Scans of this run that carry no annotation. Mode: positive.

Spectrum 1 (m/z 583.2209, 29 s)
peak_list:
- [141.0522, 0.17]
- [145.0485, 0.01]
- [166.0864, 0.01]
- [185.0414, 0.08]
- [241.0652, 0.01]
- [300.0976, 0.02]
- [303.1051, 1.00]
- [304.1078, 0.13]
- [305.1102, 0.02]
- [319.0761, 0.01]

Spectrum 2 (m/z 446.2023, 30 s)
peak_list:
- [103.0542, 0.02]
- [120.0805, 1.00]
- [121.0837, 0.09]
- [131.0488, 0.05]
- [149.0594, 0.06]
- [166.0860, 0.90]
- [167.0891, 0.10]

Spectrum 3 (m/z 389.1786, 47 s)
peak_list:
- [119.0490, 0.03]
- [119.0863, 0.02]
- [150.0900, 0.07]
- [175.0391, 0.09]
- [194.0829, 0.05]
- [203.0555, 0.02]
- [207.0657, 0.11]
- [209.1174, 0.03]
- [227.1278, 0.03]
- [345.1135, 0.05]
- [387.1656, 0.03]
- [389.1791, 1.00]

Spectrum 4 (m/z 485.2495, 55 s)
peak_list:
- [118.0638, 0.01]
- [132.0799, 0.02]
- [144.0808, 0.03]
- [146.0598, 0.14]
- [147.0629, 0.01]
- [159.0921, 0.04]
- [188.0705, 1.00]
- [189.0735, 0.15]
- [190.0763, 0.01]
- [205.0973, 0.26]
- [206.0986, 0.03]

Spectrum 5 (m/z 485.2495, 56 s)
peak_list:
- [132.0804, 0.02]
- [144.0812, 0.03]
- [146.0597, 0.12]
- [147.0619, 0.01]
- [159.0918, 0.04]
- [170.0613, 0.01]
- [188.0707, 1.00]
- [189.0739, 0.15]
- [190.0763, 0.01]
- [205.0970, 0.26]
- [206.1004, 0.04]

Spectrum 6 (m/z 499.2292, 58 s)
peak_list:
- [132.0806, 0.01]
- [144.0815, 0.03]
- [146.0595, 0.14]
- [147.0626, 0.01]
- [159.0914, 0.04]
- [188.0706, 1.00]
- [189.0743, 0.14]
- [205.0974, 0.27]
- [206.0993, 0.04]

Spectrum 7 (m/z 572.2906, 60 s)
peak_list:
- [132.0816, 0.02]
- [144.0808, 0.02]
- [146.0592, 0.09]
- [159.0910, 0.03]
- [188.0707, 1.00]
- [189.0740, 0.13]
- [190.0770, 0.02]
- [205.0974, 0.32]
- [206.1002, 0.06]

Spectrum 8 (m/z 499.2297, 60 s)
peak_list:
- [97.0271, 0.03]
- [127.0400, 0.03]
- [146.0600, 0.13]
- [147.0500, 0.03]
- [188.0706, 1.00]
- [189.0723, 0.10]
- [203.0711, 0.03]
- [205.0972, 0.36]

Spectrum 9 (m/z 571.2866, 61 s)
peak_list:
- [132.0818, 0.01]
- [136.0614, 0.02]
- [144.0810, 0.02]
- [146.0596, 0.09]
- [147.0663, 0.01]
- [159.0912, 0.03]
- [170.0591, 0.01]
- [188.0704, 1.00]
- [189.0734, 0.19]
- [190.0763, 0.01]
- [205.0972, 0.31]
- [206.0997, 0.06]

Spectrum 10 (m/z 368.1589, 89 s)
peak_list:
- [85.0275, 0.04]
- [93.0705, 0.13]
- [97.0276, 0.05]
- [109.0291, 0.04]
- [112.9928, 0.04]
- [127.0379, 0.05]
- [130.9985, 0.07]
- [143.0007, 0.04]
- [147.0316, 0.42]
- [148.0341, 0.04]
- [149.0124, 0.07]
- [156.0361, 1.00]
- [168.0357, 0.04]
- [173.0146, 0.04]
- [175.0417, 0.34]
- [182.0389, 0.04]
- [189.0372, 0.08]
- [191.0194, 0.05]
- [196.0502, 0.04]
- [198.0503, 0.05]
- [201.0044, 0.06]
- [201.0429, 0.04]
- [203.0666, 0.04]
- [207.0648, 0.27]
- [219.0156, 0.14]
- [219.0504, 0.20]
- [237.0258, 0.22]
- [238.0406, 0.04]
- [255.0383, 0.07]
- [256.0703, 0.10]
- [259.0760, 0.05]
- [266.0897, 0.04]
- [275.0461, 0.12]
- [293.0541, 0.30]
- [303.1108, 0.14]
- [353.1552, 0.11]

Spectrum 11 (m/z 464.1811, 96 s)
peak_list:
- [85.0276, 0.02]
- [119.0841, 0.02]
- [127.0392, 0.02]
- [135.0810, 0.03]
- [145.1025, 0.02]
- [147.0789, 0.02]
- [159.0800, 0.03]
- [159.1158, 0.02]
- [161.0969, 0.03]
- [165.0926, 0.04]
- [173.1331, 0.02]
- [175.0748, 0.06]
- [175.1116, 0.03]
- [185.0427, 0.02]
- [187.1111, 0.04]
- [189.0934, 0.02]
- [193.0875, 0.03]
- [199.1107, 0.03]
- [201.1277, 0.05]
- [203.1064, 0.06]
- [205.1227, 0.02]
- [211.1132, 0.03]
- [217.1228, 0.04]
- [219.1384, 0.02]
- [229.1223, 0.06]
- [235.1315, 0.02]
- [247.1334, 0.14]
- [248.1351, 0.03]
- [265.1438, 0.36]
- [266.1473, 0.05]
- [287.1250, 0.11]
- [305.1363, 1.00]
- [306.1401, 0.09]
- [309.0978, 0.02]
- [321.1011, 0.04]
- [339.1120, 0.10]

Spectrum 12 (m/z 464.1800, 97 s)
peak_list:
- [109.0641, 0.02]
- [135.0806, 0.05]
- [145.1002, 0.03]
- [159.0819, 0.04]
- [159.1167, 0.04]
- [161.0948, 0.03]
- [165.0893, 0.04]
- [173.0965, 0.02]
- [173.1302, 0.03]
- [175.0743, 0.07]
- [175.1124, 0.04]
- [185.0397, 0.03]
- [187.1115, 0.08]
- [189.1284, 0.02]
- [193.0835, 0.03]
- [199.1106, 0.03]
- [201.1285, 0.05]
- [203.1077, 0.10]
- [205.1217, 0.02]
- [211.1133, 0.04]
- [217.1226, 0.06]
- [219.1376, 0.03]
- [229.1224, 0.05]
- [247.1327, 0.18]
- [248.1351, 0.03]
- [265.1434, 0.36]
- [266.1465, 0.06]
- [287.1242, 0.13]
- [288.1299, 0.02]
- [295.0851, 0.03]
- [305.1361, 1.00]
- [306.1395, 0.12]
- [309.1004, 0.02]
- [321.1018, 0.06]
- [339.1114, 0.13]
- [340.1178, 0.03]

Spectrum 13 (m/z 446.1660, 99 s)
peak_list:
- [60.0473, 0.05]
- [106.0491, 0.51]
- [119.0837, 0.07]
- [123.0780, 0.06]
- [127.0361, 0.10]
- [135.0819, 0.07]
- [137.0591, 1.00]
- [138.0630, 0.07]
- [142.0514, 0.06]
- [145.0984, 0.05]
- [159.0793, 0.06]
- [175.0735, 0.19]
- [179.0711, 0.17]
- [187.1124, 0.13]
- [203.1052, 0.09]
- [229.1207, 0.09]
- [247.1328, 0.24]
- [248.1374, 0.06]
- [265.1426, 0.33]
- [266.1061, 0.10]
- [267.1088, 0.05]
- [281.1502, 0.07]
- [284.1158, 0.07]
- [317.1224, 0.06]
- [443.1769, 0.05]

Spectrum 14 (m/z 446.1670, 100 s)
peak_list:
- [88.0386, 0.10]
- [91.0373, 0.07]
- [106.0504, 0.46]
- [127.0396, 0.08]
- [137.0593, 1.00]
- [138.0613, 0.09]
- [142.0479, 0.08]
- [145.0457, 0.09]
- [147.1159, 0.06]
- [159.0837, 0.05]
- [159.1149, 0.06]
- [161.0935, 0.05]
- [173.1337, 0.09]
- [175.1130, 0.09]
- [177.0537, 0.05]
- [179.0686, 0.34]
- [187.1120, 0.11]
- [201.1300, 0.10]
- [203.1104, 0.08]
- [217.1239, 0.10]
- [219.1366, 0.05]
- [229.1212, 0.05]
- [237.0306, 0.05]
- [247.1313, 0.23]
- [265.1437, 0.15]
- [266.1019, 0.24]
- [267.1100, 0.08]
- [281.1479, 0.13]
- [284.1093, 0.08]
- [385.1368, 0.06]
- [443.1985, 0.10]

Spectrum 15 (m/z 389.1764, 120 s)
peak_list:
- [119.0489, 0.03]
- [145.0308, 0.02]
- [147.0436, 0.06]
- [148.0776, 0.02]
- [175.0375, 0.14]
- [177.0550, 0.05]
- [185.0401, 0.02]
- [207.0658, 0.24]
- [208.0672, 0.03]
- [209.0424, 0.04]
- [209.1610, 0.02]
- [225.1081, 0.04]
- [227.1271, 0.03]
- [339.1069, 0.03]
- [387.1541, 0.05]
- [389.1775, 1.00]

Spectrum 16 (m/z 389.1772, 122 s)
peak_list:
- [119.0471, 0.02]
- [145.0274, 0.02]
- [145.0485, 0.02]
- [147.0463, 0.09]
- [148.0470, 0.02]
- [149.0259, 0.02]
- [175.0398, 0.15]
- [176.0423, 0.02]
- [207.0656, 0.22]
- [208.0673, 0.03]
- [209.0410, 0.02]
- [209.1155, 0.03]
- [225.1120, 0.04]
- [227.1256, 0.04]
- [339.1052, 0.02]
- [369.1179, 0.02]
- [387.1647, 0.08]
- [389.1791, 1.00]

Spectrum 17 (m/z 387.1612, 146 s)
peak_list:
- [119.0463, 0.09]
- [119.0831, 0.06]
- [147.0437, 0.18]
- [175.0385, 0.35]
- [207.0658, 0.34]
- [208.0737, 0.08]
- [223.0947, 0.28]
- [225.1101, 1.00]
- [226.1152, 0.18]
- [385.1515, 0.23]
- [387.1629, 0.48]

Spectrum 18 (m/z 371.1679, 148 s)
peak_list:
- [130.0863, 0.28]
- [145.0283, 0.07]
- [147.0427, 0.13]
- [175.0380, 0.15]
- [177.0545, 0.06]
- [193.0453, 0.08]
- [207.0656, 0.10]
- [259.0777, 0.04]
- [369.1555, 0.12]
- [371.1683, 1.00]

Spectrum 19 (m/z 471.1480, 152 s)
peak_list:
- [85.0273, 0.02]
- [87.0430, 0.03]
- [107.0861, 0.02]
- [109.1004, 0.03]
- [121.1005, 0.03]
- [123.1149, 0.02]
- [125.0956, 0.04]
- [127.0401, 0.05]
- [128.0319, 0.05]
- [129.0549, 0.03]
- [133.1027, 0.05]
- [135.1173, 0.04]
- [145.0482, 0.04]
- [149.0987, 0.04]
- [151.0473, 0.02]
- [161.1313, 0.03]
- [163.0388, 1.00]
- [164.0409, 0.04]
- [173.1314, 0.08]
- [189.1245, 0.06]
- [191.1432, 0.03]
- [220.1328, 0.02]
- [221.1427, 0.02]
- [222.1482, 0.03]
- [238.1462, 0.05]
- [266.2154, 0.03]
- [274.1806, 0.06]
- [276.1932, 0.16]
- [292.1887, 0.10]
- [294.2054, 0.24]
- [306.0948, 0.10]
- [312.2156, 0.17]
- [325.0902, 0.03]
- [363.1031, 0.02]
- [468.1495, 0.10]
- [469.1519, 0.07]

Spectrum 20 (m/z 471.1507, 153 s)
peak_list:
- [85.0287, 0.05]
- [103.0384, 0.03]
- [123.0786, 0.03]
- [127.0380, 0.12]
- [135.1160, 0.06]
- [145.0485, 0.05]
- [151.0398, 0.05]
- [161.1336, 0.09]
- [163.0386, 1.00]
- [163.1484, 0.03]
- [164.0424, 0.11]
- [189.1262, 0.05]
- [249.1696, 0.03]
- [274.1814, 0.10]
- [276.1931, 0.08]
- [292.1908, 0.20]
- [293.1964, 0.05]
- [294.2099, 0.10]
- [306.0953, 0.08]
- [311.1417, 0.03]
- [312.2130, 0.05]
- [325.0828, 0.03]
- [381.1152, 0.04]
- [454.2298, 0.03]
- [468.1460, 0.14]
- [469.1592, 0.05]
- [469.2039, 0.03]

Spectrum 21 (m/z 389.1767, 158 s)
peak_list:
- [85.0295, 0.02]
- [97.0274, 0.03]
- [115.0529, 0.03]
- [117.0332, 0.10]
- [133.0647, 0.04]
- [145.0274, 0.46]
- [146.0298, 0.06]
- [149.0588, 0.09]
- [161.0587, 0.23]
- [162.0606, 0.03]
- [175.0382, 0.05]
- [177.0545, 1.00]
- [177.1423, 0.02]
- [178.0556, 0.08]
- [193.0868, 0.04]
- [207.0643, 0.07]
- [211.0957, 0.03]
- [225.0791, 0.02]
- [225.1100, 0.07]
- [269.1044, 0.02]
- [287.1178, 0.02]
- [327.1441, 0.04]
- [343.1360, 0.02]
- [369.1561, 0.02]
- [387.1624, 0.09]
- [389.1767, 0.29]

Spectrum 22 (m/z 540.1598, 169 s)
peak_list:
- [85.0282, 0.03]
- [97.0290, 0.05]
- [109.0275, 0.02]
- [127.0388, 0.08]
- [137.0595, 0.31]
- [138.0641, 0.04]
- [145.0502, 0.06]
- [175.0758, 0.02]
- [179.0702, 1.00]
- [180.0742, 0.13]
- [197.0795, 0.07]
- [199.0468, 0.03]
- [208.0497, 0.04]
- [219.0186, 0.04]
- [221.0788, 0.02]
- [271.0610, 0.05]
- [280.0703, 0.24]
- [289.0753, 0.04]
- [295.0482, 0.05]
- [313.0570, 0.02]
- [323.1108, 0.02]
- [337.0605, 0.02]
- [341.1244, 0.17]
- [342.1263, 0.02]
- [381.1163, 0.46]
- [382.1166, 0.05]
- [397.0785, 0.07]
- [398.0844, 0.02]
- [411.0974, 0.05]
- [412.1032, 0.02]
- [415.0898, 0.06]
- [423.1274, 0.03]
- [429.1081, 0.02]
- [439.0892, 0.10]
- [459.1327, 0.03]
- [525.1583, 0.05]

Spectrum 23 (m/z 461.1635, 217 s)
peak_list:
- [109.0258, 0.02]
- [127.0372, 0.03]
- [135.1138, 0.01]
- [145.0515, 0.02]
- [149.0962, 0.04]
- [167.0692, 0.09]
- [177.0572, 0.02]
- [209.0807, 0.03]
- [211.1306, 0.10]
- [212.1332, 0.02]
- [219.1017, 0.03]
- [225.0398, 0.04]
- [239.1246, 0.05]
- [249.0380, 0.02]
- [261.0355, 0.02]
- [261.1129, 0.02]
- [278.1775, 0.02]
- [279.1208, 0.04]
- [297.1646, 0.09]
- [298.1290, 0.02]
- [317.1205, 0.04]
- [355.1696, 0.04]
- [373.1832, 0.25]
- [374.1885, 0.04]
- [397.1821, 0.03]
- [399.1619, 0.14]
- [400.1658, 0.02]
- [401.1408, 0.08]
- [415.1115, 0.02]
- [415.1929, 1.00]
- [416.1949, 0.16]
- [417.1981, 0.06]
- [442.1848, 0.02]
- [458.2426, 0.10]
- [459.1838, 0.75]
- [461.1620, 0.46]

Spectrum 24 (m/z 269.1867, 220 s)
peak_list:
- [91.0564, 0.02]
- [95.0833, 0.04]
- [105.0434, 0.02]
- [105.0700, 0.03]
- [107.0863, 0.03]
- [119.0864, 0.02]
- [131.0867, 0.02]
- [137.1338, 0.02]
- [144.0654, 0.03]
- [145.0906, 0.02]
- [156.0994, 0.02]
- [157.0844, 0.03]
- [161.0590, 0.03]
- [162.1286, 0.02]
- [163.1059, 0.02]
- [164.1450, 0.05]
- [166.1576, 0.03]
- [178.1578, 0.04]
- [188.1424, 0.05]
- [189.1500, 0.02]
- [190.1580, 0.03]
- [191.0701, 0.06]
- [194.1192, 0.04]
- [195.1663, 0.02]
- [202.1616, 0.02]
- [204.1715, 0.02]
- [206.1544, 0.02]
- [208.1722, 0.07]
- [218.1536, 0.02]
- [220.1713, 0.02]
- [232.1703, 0.06]
- [233.1732, 0.02]
- [238.1797, 0.02]
- [250.1797, 1.00]
- [251.1824, 0.20]
- [252.1878, 0.02]

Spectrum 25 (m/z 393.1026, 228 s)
peak_list:
- [81.0325, 0.06]
- [85.0290, 0.20]
- [97.0289, 0.22]
- [99.0443, 0.24]
- [103.0398, 0.32]
- [109.0291, 0.18]
- [119.0851, 0.04]
- [127.0383, 1.00]
- [128.0430, 0.11]
- [133.0656, 0.04]
- [145.0502, 0.41]
- [146.0511, 0.04]
- [149.0980, 0.04]
- [159.1151, 0.04]
- [163.0623, 0.09]
- [173.1315, 0.03]
- [174.0551, 0.14]
- [187.0554, 0.07]
- [187.1139, 0.09]
- [191.0725, 0.04]
- [213.0385, 0.06]
- [228.0875, 0.04]
- [229.1216, 0.04]
- [230.1214, 0.04]
- [271.0789, 0.04]
- [391.1947, 0.26]

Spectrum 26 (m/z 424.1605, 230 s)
peak_list:
- [93.0716, 0.02]
- [107.0845, 0.02]
- [109.0273, 0.02]
- [121.0996, 0.03]
- [127.0348, 0.01]
- [131.0839, 0.01]
- [135.0813, 0.07]
- [137.0589, 0.01]
- [139.1123, 0.01]
- [149.0588, 0.02]
- [149.0941, 0.02]
- [159.0220, 0.01]
- [159.1165, 0.02]
- [160.0078, 0.02]
- [162.0553, 1.00]
- [163.0579, 0.10]
- [164.0800, 0.01]
- [173.1332, 0.06]
- [185.0416, 0.01]
- [187.1105, 0.08]
- [191.0710, 0.02]
- [201.0189, 0.01]
- [201.1262, 0.10]
- [204.0342, 0.01]
- [205.1226, 0.03]
- [219.0202, 0.01]
- [219.1395, 0.02]
- [221.0384, 0.06]
- [229.1220, 0.10]
- [233.1768, 0.02]
- [245.1178, 0.03]
- [247.1316, 0.14]
- [324.0652, 0.08]
- [379.0989, 0.03]
- [408.1257, 0.02]
- [408.2021, 0.08]

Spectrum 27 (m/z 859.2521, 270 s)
peak_list:
- [109.0279, 0.01]
- [127.0388, 0.06]
- [145.0490, 0.03]
- [187.0599, 0.02]
- [205.0703, 0.01]
- [271.0805, 0.02]
- [389.1236, 0.31]
- [390.1268, 0.07]
- [391.1026, 1.00]
- [392.1060, 0.21]
- [393.1087, 0.03]
- [405.1186, 0.02]
- [406.1215, 0.01]

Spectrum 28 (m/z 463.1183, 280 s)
peak_list:
- [98.9772, 0.03]
- [127.0396, 0.03]
- [158.9951, 0.03]
- [177.0067, 0.05]
- [179.0233, 0.03]
- [182.9980, 0.05]
- [193.0467, 0.03]
- [198.1862, 0.04]
- [201.0050, 0.08]
- [213.0024, 0.03]
- [217.0385, 0.03]
- [219.0164, 0.10]
- [225.0146, 0.02]
- [237.0265, 0.07]
- [243.0145, 0.08]
- [255.0141, 0.05]
- [261.0314, 0.08]
- [267.0151, 0.04]
- [273.0267, 0.04]
- [285.0249, 0.04]
- [288.2012, 0.02]
- [303.0398, 0.06]
- [328.0813, 0.03]
- [345.0491, 0.02]
- [361.0886, 0.07]
- [371.0767, 0.04]
- [372.2909, 0.02]
- [386.0949, 0.03]
- [389.0865, 0.37]
- [390.0918, 0.09]
- [403.0921, 0.03]
- [404.1137, 0.15]
- [406.1235, 0.02]
- [419.1343, 1.00]
- [420.1385, 0.24]
- [421.1419, 0.05]

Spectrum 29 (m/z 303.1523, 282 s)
peak_list:
- [178.0721, 0.02]
- [186.0871, 0.02]
- [191.0750, 0.05]
- [198.0636, 0.02]
- [203.0326, 0.04]
- [204.0827, 0.02]
- [206.0830, 0.04]
- [207.0722, 0.02]
- [207.1077, 0.02]
- [213.0900, 0.02]
- [213.1103, 0.03]
- [218.0994, 0.04]
- [219.0977, 0.02]
- [220.0948, 0.02]
- [226.0930, 0.02]
- [227.1081, 0.02]
- [231.0983, 0.03]
- [239.1147, 0.02]
- [240.1221, 0.03]
- [250.1036, 0.07]
- [251.1078, 0.03]
- [256.1021, 0.13]
- [259.0498, 0.02]
- [265.1082, 0.29]
- [266.1516, 0.02]
- [274.1504, 0.02]
- [279.1420, 0.05]
- [280.1465, 0.03]
- [285.1411, 0.03]
- [288.1469, 0.12]
- [289.1507, 0.05]
- [294.1472, 0.40]
- [295.1492, 0.03]
- [303.1523, 1.00]

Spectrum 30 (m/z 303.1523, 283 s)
peak_list:
- [70.0656, 0.02]
- [137.0600, 0.04]
- [149.0583, 0.05]
- [183.0784, 0.03]
- [185.0596, 0.02]
- [186.0858, 0.03]
- [189.0886, 0.02]
- [191.0776, 0.05]
- [192.0854, 0.03]
- [198.0649, 0.03]
- [200.0816, 0.03]
- [203.0358, 0.02]
- [203.0975, 0.02]
- [212.0995, 0.03]
- [213.1074, 0.03]
- [214.0898, 0.02]
- [218.0974, 0.03]
- [219.1054, 0.02]
- [226.0958, 0.03]
- [228.0997, 0.02]
- [235.0991, 0.02]
- [250.1028, 0.10]
- [256.1024, 0.16]
- [265.1080, 0.26]
- [273.1243, 0.02]
- [274.1483, 0.03]
- [279.1424, 0.03]
- [285.1429, 0.03]
- [288.1466, 0.15]
- [289.1572, 0.03]
- [294.1461, 0.41]
- [295.1489, 0.02]
- [303.1520, 1.00]

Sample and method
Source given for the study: food metagenome
Mass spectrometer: maXis
Material: polluted grapefruit outer skin, washed, unexposed to air
Extract: ethanol
Method: dilution 1x
Study: GFOP - Food - Plate16 fruit/veg
Repository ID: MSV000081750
